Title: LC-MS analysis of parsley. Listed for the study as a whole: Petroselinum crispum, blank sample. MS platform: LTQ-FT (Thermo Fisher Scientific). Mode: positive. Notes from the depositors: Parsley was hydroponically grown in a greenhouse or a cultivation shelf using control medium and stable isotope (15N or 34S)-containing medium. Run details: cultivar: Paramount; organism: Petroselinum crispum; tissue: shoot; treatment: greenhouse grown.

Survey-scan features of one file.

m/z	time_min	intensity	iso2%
563.8333	48.29	4.2e4	-
674.4837	48.29	4.2e4	-
381.0529	48.29	4.2e4	-
1348.9212	48.29	4.2e4	-
1343.8885	48.29	4.1e4	-
483.0714	48.29	4.0e4	-
846.0690	48.29	4.0e4	-
520.7134	48.29	3.9e4	-
356.4666	48.29	3.8e4	-
841.1283	48.29	3.7e4	-
482.1011	48.29	3.5e4	-
479.8526	48.29	3.5e4	-
1353.9945	48.29	3.4e4	-
581.6249	48.29	3.4e4	-
1129.4026	48.29	3.3e4	-
334.8612	48.29	3.3e4	-
356.4710	48.29	3.3e4	-
450.5047	48.29	3.2e4	-
845.0765	48.29	3.1e4	-
394.6595	48.29	3.1e4	-
615.7906	48.29	3.0e4	-
315.7295	48.29	2.9e4	-
681.1683	48.29	2.9e4	-
516.2342	48.29	2.8e4	-
564.7175	48.29	2.8e4	-
650.0274	48.32	1.0e5	10
613.9128	48.32	8.4e4	-
1381.2597	48.32	6.7e4	-
690.6555	48.32	6.6e4	-
552.5236	48.32	6.6e4	-
748.6446	48.32	5.9e4	-
1105.0225	48.32	5.7e4	-
651.2186	48.32	5.5e4	-
673.2228	48.32	5.4e4	-
651.2288	48.32	4.8e4	-
850.0275	48.32	4.8e4	-
409.2809	48.32	4.7e4	-
675.7497	48.32	4.5e4	-
610.5697	48.32	3.7e4	-
651.0708	48.32	3.5e4	-
